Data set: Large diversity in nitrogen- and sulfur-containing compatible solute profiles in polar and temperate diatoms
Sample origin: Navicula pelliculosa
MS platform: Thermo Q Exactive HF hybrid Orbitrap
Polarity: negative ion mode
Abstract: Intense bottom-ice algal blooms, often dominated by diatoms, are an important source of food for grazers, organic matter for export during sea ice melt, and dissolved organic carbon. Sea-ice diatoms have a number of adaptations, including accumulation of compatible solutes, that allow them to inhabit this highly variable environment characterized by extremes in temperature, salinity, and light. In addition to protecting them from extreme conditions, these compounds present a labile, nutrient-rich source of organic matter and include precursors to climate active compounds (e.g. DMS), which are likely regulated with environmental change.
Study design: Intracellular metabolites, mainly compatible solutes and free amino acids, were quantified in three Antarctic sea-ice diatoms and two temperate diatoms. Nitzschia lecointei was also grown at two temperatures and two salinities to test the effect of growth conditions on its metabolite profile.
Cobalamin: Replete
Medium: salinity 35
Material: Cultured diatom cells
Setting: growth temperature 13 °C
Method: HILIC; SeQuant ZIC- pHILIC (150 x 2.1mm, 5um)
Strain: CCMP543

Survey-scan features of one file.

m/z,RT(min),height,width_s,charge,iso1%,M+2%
210.059,0.07,4.9e6,4,1,9,-
141.001,0.07,6.7e5,4,-,-,-
61.987,0.08,6.1e7,4,-,-,-
83.024,0.08,2.0e7,4,-,-,-
85.998,0.08,1.5e7,3,-,-,-
122.035,0.08,1.0e7,5,-,-,-
68.013,0.08,9.6e6,4,-,-,-
213.078,0.08,9.3e6,436,-,-,-
131.035,0.08,8.0e6,3,-,-,-
82.029,0.08,5.0e6,4,-,-,-
108.019,0.08,3.9e6,4,-,-,-
86.024,0.08,3.2e6,3,-,-,-
98.024,0.08,3.1e6,3,-,-,-
69.008,0.08,3.0e6,4,-,-,-
96.008,0.08,2.5e6,3,-,-,-
75.008,0.08,1.7e6,3,-,-,-
72.992,0.08,1.6e6,3,-,-,-
74.024,0.08,1.3e6,4,-,-,-
88.987,0.08,1.3e6,4,-,-,-
99.925,0.08,1.2e6,3,-,-,-
114.019,0.08,1.2e6,4,-,-,-
100.003,0.08,8.3e5,3,-,-,-
143.035,0.08,7.8e5,7,-,-,-
100.039,0.08,7.1e5,4,-,-,-
84.008,0.08,6.8e5,4,-,-,-
115.920,0.08,6.8e5,3,-,-,-
116.927,0.10,2.8e7,4,-,-,-
156.012,0.10,2.3e7,4,1,6,5
80.964,0.10,1.6e7,3,-,-,-
60.008,0.10,1.1e7,6,-,-,-
96.959,0.10,6.5e6,4,-,-,-
71.013,0.10,5.1e6,3,-,-,-
85.028,0.10,4.1e6,4,-,-,-
117.928,0.10,3.1e6,4,-,-,-
184.007,0.10,2.2e6,4,1,6,5
87.008,0.10,1.1e6,4,-,-,-
194.905,0.10,1.1e6,3,-,-,-
115.003,0.10,1.0e6,4,-,-,-
72.008,0.10,1.0e6,3,-,-,-
112.998,0.10,9.2e5,4,-,-,-
73.028,0.10,7.5e5,4,-,-,-
88.003,0.10,6.9e5,4,-,-,-
114.935,0.15,8.2e5,117,-,-,-
60.983,0.16,8.4e5,5,-,-,-
212.075,0.18,8.3e7,436,-,-,-
214.071,0.18,3.5e6,437,-,-,-
255.233,0.18,1.6e6,432,-,-,-
106.040,0.21,1.1e7,5,1,6,-
107.035,0.21,1.8e6,4,-,-,-
132.056,0.21,1.2e6,4,-,-,-
61.000,0.21,1.0e6,17,-,-,-
120.056,0.21,8.5e5,7,-,-,-
130.040,0.21,7.8e5,5,-,-,-
131.035,0.21,7.5e5,4,-,-,-
105.045,0.21,7.3e5,4,-,-,-
60.983,0.31,1.1e6,18,-,-,-
109.040,0.34,1.8e6,4,-,-,-
82.040,0.34,1.4e6,4,-,-,-
61.000,0.40,1.1e6,16,-,-,-
61.001,0.59,1.1e6,10,-,-,-
61.987,0.62,5.4e6,23,-,-,-
60.983,0.62,1.2e6,15,-,-,-
106.040,0.65,7.5e6,4,1,6,-
83.024,0.65,1.7e6,4,-,-,-
107.035,0.65,1.2e6,7,-,-,-
109.040,0.65,1.1e6,4,-,-,-
82.040,0.65,1.1e6,4,-,-,-
91.029,0.65,8.2e5,4,-,-,-
65.013,0.65,7.5e5,6,-,-,-
82.040,0.78,9.2e5,5,-,-,-
60.982,0.88,6.9e5,7,-,-,-
61.001,0.90,1.2e6,6,-,-,-
80.964,0.90,9.0e5,69,-,-,-
60.983,0.95,1.0e6,6,-,-,-
65.013,0.96,1.7e6,4,-,-,-
107.035,0.96,1.1e6,4,-,-,-
82.040,0.96,8.8e5,4,-,-,-
61.987,0.99,5.2e6,5,-,-,-
61.000,0.99,1.2e6,29,-,-,-
60.967,1.01,9.3e5,16,-,-,-
106.040,1.02,5.6e6,7,-,-,-
61.017,1.02,9.5e5,7,-,-,-
60.983,1.10,1.1e6,10,-,-,-
65.013,1.15,9.7e5,6,-,-,-
61.001,1.19,1.1e6,11,-,-,-
83.024,1.22,1.5e6,6,-,-,-
65.013,1.22,1.2e6,5,-,-,-
91.029,1.22,7.3e5,5,-,-,-
109.040,1.22,7.1e5,5,-,-,-
60.983,1.24,1.1e6,13,-,-,-
61.987,1.25,5.6e6,29,-,-,-
248.973,1.27,3.0e7,502,-,-,-
116.927,1.30,3.1e6,18,-,-,-
132.056,1.36,8.4e5,17,-,-,-
120.056,1.36,6.6e5,5,-,-,-
107.035,1.41,1.0e6,13,-,-,-
60.967,1.42,9.9e5,6,-,-,-
61.115,1.42,6.9e5,67,-,-,-
60.869,1.42,6.8e5,27,-,-,-
249.977,1.46,7.5e5,100,-,-,-
116.928,1.50,2.7e6,53,-,-,-
106.040,1.58,4.6e6,5,1,8,-
107.035,1.58,7.4e5,5,-,-,-
283.022,1.66,7.0e5,6,-,-,-
60.967,1.67,1.1e6,5,-,-,-
61.987,1.69,5.5e6,21,-,-,-
251.202,1.72,7.6e5,6,-,-,-
247.171,1.73,3.7e6,6,1,16,-
249.186,1.73,7.9e5,6,-,-,-
61.001,1.75,1.2e6,31,-,-,-
293.176,1.75,7.1e5,6,-,-,-
211.018,1.77,4.0e6,7,1,9,5
199.170,1.78,3.3e7,7,1,13,1
106.040,1.80,8.3e6,4,-,-,-
107.035,1.80,1.3e6,4,-,-,-
91.029,1.80,1.1e6,4,-,-,-
132.056,1.80,9.2e5,4,-,-,-
120.056,1.80,7.5e5,5,-,-,-
82.040,1.80,6.8e5,13,-,-,-
185.154,1.81,9.8e5,7,-,-,-
171.138,1.84,6.8e6,7,1,10,-
157.123,1.89,3.0e7,7,1,10,-
208.073,1.89,7.1e5,8,-,-,-
242.990,1.91,8.1e5,8,-,-,-
143.107,1.97,8.6e6,7,1,8,-
185.027,1.97,8.2e5,8,-,-,-
60.983,2.02,1.2e6,40,-,-,-
61.987,2.06,5.6e6,16,-,-,-
129.091,2.06,2.4e6,7,-,-,-
61.000,2.06,1.2e6,26,-,-,-
114.935,2.09,6.9e5,23,-,-,-
171.012,2.13,1.3e6,8,-,-,-
61.001,2.13,1.1e6,18,-,-,-
171.102,2.13,7.3e5,25,-,-,-
242.176,2.16,8.0e5,7,1,14,-
106.040,2.19,1.0e7,4,1,6,-
149.060,2.19,2.9e6,7,1,11,-
107.035,2.19,1.5e6,4,-,-,-
91.029,2.19,1.0e6,4,-,-,-
132.056,2.19,9.8e5,5,-,-,-
130.040,2.19,7.8e5,7,-,-,-
120.056,2.19,7.6e5,5,-,-,-
105.045,2.19,6.7e5,6,-,-,-
60.967,2.20,1.0e6,4,-,-,-
138.019,2.22,1.4e6,6,-,-,-
115.075,2.25,6.8e6,6,1,7,-
203.065,2.25,4.7e6,11,1,11,5
83.024,2.28,2.0e6,7,-,-,-
107.035,2.28,1.2e6,8,-,-,-
109.040,2.28,1.2e6,7,-,-,-
91.029,2.28,9.6e5,5,-,-,-
131.070,2.28,9.5e5,7,-,-,-
82.040,2.28,8.9e5,5,-,-,-
61.987,2.31,5.3e6,13,-,-,-
211.018,2.34,2.9e6,8,1,7,5
159.084,2.34,1.4e6,8,-,-,-
60.967,2.43,7.5e5,10,-,-,-
61.000,2.45,1.2e6,47,-,-,-
61.001,2.49,8.3e5,5,-,-,-
195.023,2.51,5.6e6,7,1,9,5
131.061,2.51,4.6e6,6,1,8,-
101.060,2.52,2.0e6,4,1,5,-
61.987,2.55,5.2e6,9,-,-,-
121.029,2.62,1.1e7,6,1,1,-
209.045,2.62,1.3e6,5,-,-,-
318.102,2.62,1.1e6,6,1,15,-
122.032,2.62,8.8e5,5,-,-,-
106.040,2.63,6.5e6,3,-,-,-
83.024,2.63,1.9e6,6,-,-,-
107.035,2.63,9.8e5,4,-,-,-
82.040,2.63,8.1e5,4,-,-,-
297.135,2.66,7.4e5,7,1,18,-
91.021,2.69,4.2e7,4,1,3,3
131.061,2.69,1.0e7,4,1,9,-
163.033,2.69,1.0e7,5,1,8,5
74.990,2.69,4.7e6,4,-,-,-
92.021,2.69,2.3e6,4,-,-,-
121.075,2.69,1.2e6,4,-,-,-
60.967,2.69,9.8e5,4,-,-,-
129.055,2.69,9.5e5,4,-,-,-
93.000,2.69,9.5e5,4,-,-,-
159.102,2.69,9.1e5,4,-,-,-
61.017,2.69,7.8e5,8,-,-,-
147.056,2.71,2.1e6,10,1,10,-
87.044,2.71,1.4e6,4,-,-,-
85.028,2.71,1.0e6,4,-,-,-
359.208,2.71,8.4e5,5,-,-,-
60.983,2.75,1.1e6,11,-,-,-
61.987,2.84,5.6e6,30,-,-,-
80.964,2.84,9.7e5,52,-,-,-
131.061,2.86,1.8e6,7,-,-,-
116.928,2.86,1.5e6,25,-,-,-
107.035,2.90,1.4e6,4,-,-,-
132.056,2.90,7.6e5,4,-,-,-
106.040,2.97,8.0e6,6,-,-,-
107.035,2.97,1.6e6,6,-,-,-
166.054,2.97,1.5e6,428,-,-,-
109.040,2.97,1.2e6,10,-,-,-
91.029,2.97,1.2e6,6,-,-,-
145.051,2.97,6.8e5,9,-,-,-
65.013,3.00,1.3e6,7,-,-,-
83.024,3.01,1.4e6,16,-,-,-
82.040,3.07,7.4e5,11,-,-,-
61.001,3.11,1.2e6,22,-,-,-
60.983,3.14,1.0e6,8,-,-,-
61.987,3.20,5.2e6,8,-,-,-
106.040,3.23,3.5e6,5,-,-,-
61.001,3.24,1.1e6,8,-,-,-
96.959,3.31,1.3e6,4,-,-,-
60.983,3.34,1.2e6,16,-,-,-
116.928,3.35,1.2e6,145,-,-,-
61.995,3.41,9.6e6,471,-,-,-
60.967,3.41,8.7e5,4,-,-,-
62.996,3.46,7.2e6,471,-,-,-
61.001,3.49,1.3e6,58,-,-,-
126.904,3.65,9.8e5,23,-,-,-
60.983,3.66,1.0e6,12,-,-,-
61.002,3.66,6.6e5,4,-,-,-
209.949,3.68,6.2e6,27,1,11,15
61.987,3.71,6.3e7,24,-,-,-
146.965,3.72,1.5e6,33,-,-,-
60.983,3.74,1.2e6,6,-,-,-
80.964,3.75,6.9e5,217,-,-,-
114.935,3.82,6.8e5,7,-,-,-
60.967,3.83,8.3e5,13,-,-,-
132.056,3.85,1.0e6,7,-,-,-
61.017,3.85,9.2e5,7,-,-,-
130.040,3.85,7.3e5,8,-,-,-
106.040,3.88,1.0e7,9,1,5,-
107.035,3.88,2.0e6,6,-,-,-
109.040,3.88,1.2e6,12,-,-,-
91.029,3.88,1.1e6,10,-,-,-
120.056,3.88,7.8e5,10,-,-,-
145.051,3.88,7.1e5,8,-,-,-
65.013,3.88,6.8e5,10,-,-,-
60.983,3.91,1.0e6,8,-,-,-
60.983,4.08,1.2e6,12,-,-,-
60.967,4.13,1.3e6,6,-,-,-
60.983,4.19,1.1e6,9,-,-,-
60.967,4.24,1.1e6,6,-,-,-
60.983,4.38,1.2e6,10,-,-,-
106.040,4.39,1.0e7,7,1,6,-
83.024,4.39,2.0e6,7,-,-,-
109.040,4.39,1.5e6,7,-,-,-
107.035,4.39,1.4e6,7,-,-,-
82.040,4.39,1.4e6,7,-,-,-
65.013,4.39,1.4e6,8,-,-,-
91.029,4.39,1.2e6,6,-,-,-
92.024,4.39,9.3e5,7,-,-,-
132.056,4.39,7.3e5,7,-,-,-
283.265,4.41,1.3e6,434,-,-,-
60.983,4.50,1.1e6,7,-,-,-
107.035,4.51,9.7e5,4,-,-,-
91.029,4.51,9.5e5,4,-,-,-
82.040,4.51,9.4e5,4,-,-,-
106.040,4.62,1.1e7,4,1,5,-
109.040,4.62,1.5e6,4,-,-,-
82.040,4.62,1.3e6,3,-,-,-
61.001,4.62,1.2e6,35,-,-,-
65.013,4.62,1.2e6,5,-,-,-
132.056,4.62,8.0e5,7,-,-,-
92.024,4.62,7.7e5,3,-,-,-
120.056,4.62,6.8e5,4,-,-,-
83.024,4.64,2.8e6,4,-,-,-
107.035,4.64,1.5e6,4,-,-,-
91.029,4.64,1.2e6,4,-,-,-
82.029,4.64,7.1e5,4,-,-,-
145.051,4.64,7.0e5,5,-,-,-
61.017,4.65,6.9e5,7,-,-,-
60.983,4.67,1.0e6,8,-,-,-
82.040,4.75,7.0e5,5,-,-,-
106.040,4.76,4.3e6,11,-,-,-
107.035,4.76,9.5e5,10,-,-,-
60.967,4.81,7.1e5,6,-,-,-
60.983,4.84,1.2e6,14,-,-,-
89.023,4.84,9.4e5,59,-,-,-
61.987,4.90,5.4e6,24,-,-,-
93.000,4.92,2.1e6,18,-,-,-
114.935,4.93,6.7e5,9,-,-,-
60.983,5.00,1.0e6,11,-,-,-
106.040,5.07,1.4e7,4,1,5,-
109.040,5.07,2.1e6,3,-,-,-
83.024,5.07,2.1e6,4,-,-,-
107.035,5.07,1.9e6,4,-,-,-
82.040,5.07,1.6e6,5,-,-,-
65.013,5.07,1.2e6,5,-,-,-
132.056,5.07,1.1e6,4,-,-,-
92.024,5.07,1.0e6,6,-,-,-
145.051,5.07,8.3e5,5,-,-,-
120.056,5.07,6.6e5,4,-,-,-
60.967,5.12,1.0e6,4,-,-,-
60.983,5.15,1.1e6,7,-,-,-
106.040,5.20,4.4e6,6,-,-,-
107.035,5.20,7.8e5,6,-,-,-
60.983,5.23,1.0e6,7,-,-,-
61.001,5.31,1.3e6,57,-,-,-
126.997,5.32,9.7e5,49,-,-,-
61.001,5.34,1.1e6,8,-,-,-
60.967,5.37,7.6e5,15,-,-,-
60.983,5.40,1.1e6,10,-,-,-
61.987,5.45,5.4e6,39,-,-,-
60.983,5.48,1.3e6,14,-,-,-
106.040,5.57,8.1e6,4,1,5,-
107.035,5.57,1.5e6,4,-,-,-
83.024,5.57,1.4e6,5,-,-,-
61.001,5.57,1.2e6,4,-,-,-
109.040,5.57,1.1e6,4,-,-,-
82.040,5.57,9.3e5,4,-,-,-
91.029,5.57,9.2e5,4,-,-,-
132.056,5.57,8.3e5,6,-,-,-
60.967,5.57,8.3e5,5,-,-,-
61.987,5.65,5.0e6,7,-,-,-
106.040,5.80,4.8e6,6,-,-,-
107.035,5.80,9.3e5,5,-,-,-
128.034,5.82,2.6e7,45,1,6,-
142.916,5.83,7.3e5,6,-,-,-
61.987,5.87,3.8e6,8,-,-,-
60.983,5.91,1.2e6,21,-,-,-
82.040,5.93,8.2e5,4,-,-,-
61.996,5.96,9.8e5,466,-,-,-
61.987,6.02,3.5e6,8,-,-,-
106.040,6.05,1.3e7,4,1,5,-
107.035,6.05,1.3e6,7,-,-,-
132.056,6.05,1.3e6,5,-,-,-
91.029,6.05,1.1e6,7,-,-,-
120.056,6.05,9.5e5,4,-,-,-
130.040,6.05,9.0e5,4,-,-,-
60.992,6.07,6.2e8,471,-,-,-
109.040,6.10,8.3e5,8,-,-,-
111.019,6.10,6.7e5,24,-,-,-
61.987,6.15,3.2e6,4,-,-,-
60.983,6.15,1.2e6,17,-,-,-
140.918,6.16,2.1e6,67,-,-,-
60.967,6.20,9.4e5,7,-,-,-
61.017,6.20,8.9e5,5,-,-,-
178.844,6.21,1.4e6,72,-,-,-
80.916,6.23,4.9e7,63,-,-,-
78.918,6.23,4.1e7,62,-,-,-
301.683,6.23,7.4e5,78,-,-,-
142.916,6.34,2.2e6,63,-,-,-
76.969,6.38,1.1e6,288,-,-,-
106.040,6.46,8.3e6,10,1,6,-
83.024,6.46,2.1e6,12,-,-,-
107.035,6.46,1.3e6,4,-,-,-
109.040,6.46,1.2e6,19,-,-,-
82.040,6.46,1.1e6,4,-,-,-
65.013,6.46,9.1e5,8,-,-,-
91.029,6.46,8.2e5,13,-,-,-
132.056,6.46,7.0e5,16,-,-,-
92.024,6.46,6.7e5,8,-,-,-
180.842,6.49,1.5e6,72,-,-,-
303.682,6.51,8.4e5,79,-,-,-
61.987,6.54,3.4e6,21,-,-,-
60.983,6.62,1.2e6,10,-,-,-
61.000,6.66,1.2e6,20,-,-,-
94.980,6.71,6.9e6,450,-,-,-
60.984,6.76,1.3e6,7,-,-,-
107.035,6.79,7.4e5,4,-,-,-
61.987,6.81,3.4e6,10,-,-,-
60.983,6.84,1.2e6,8,-,-,-
106.040,6.88,5.7e6,8,-,-,-
107.035,6.88,1.1e6,4,-,-,-
60.983,6.95,1.1e6,19,-,-,-
61.000,6.99,1.1e6,22,-,-,-
61.987,7.01,3.3e6,9,-,-,-
109.040,7.02,8.8e5,13,-,-,-
60.967,7.04,7.7e5,10,-,-,-
60.983,7.10,1.2e6,18,-,-,-
60.967,7.21,9.3e5,7,-,-,-
61.000,7.26,9.5e5,26,-,-,-
136.891,7.27,8.2e5,70,-,-,-
160.842,7.27,7.4e5,28,-,-,-
182.824,7.29,1.1e6,39,-,-,-
106.040,7.33,5.6e6,11,1,5,-
83.024,7.33,1.5e6,12,-,-,-
91.029,7.33,6.9e5,8,-,-,-
61.987,7.38,3.6e6,8,-,-,-
107.035,7.41,9.0e5,11,-,-,-
60.967,7.43,8.6e5,11,-,-,-
61.017,7.44,7.0e5,9,-,-,-
134.894,7.47,2.4e6,74,-,-,-
98.966,7.52,7.7e5,17,-,-,-
60.983,7.55,8.1e5,11,-,-,-
61.987,7.57,2.9e6,9,-,-,-
61.987,7.68,2.6e6,14,-,-,-
60.983,7.69,7.3e5,9,-,-,-
132.867,7.72,6.7e5,82,-,-,-
98.966,7.77,1.1e6,15,-,-,-
60.008,7.89,1.2e6,27,-,-,-
61.987,7.94,2.3e6,25,-,-,-
83.024,8.02,1.4e6,31,-,-,-
107.035,8.02,9.6e5,6,-,-,-
94.924,8.02,8.7e5,32,-,-,-
106.040,8.09,5.0e6,16,-,-,-
92.927,8.26,1.2e6,54,-,-,-
94.924,8.31,8.3e5,18,-,-,-
61.987,8.38,2.0e6,7,-,-,-
61.987,8.50,1.9e6,9,-,-,-
94.924,8.54,7.8e5,5,-,-,-
94.924,8.63,8.1e5,6,-,-,-
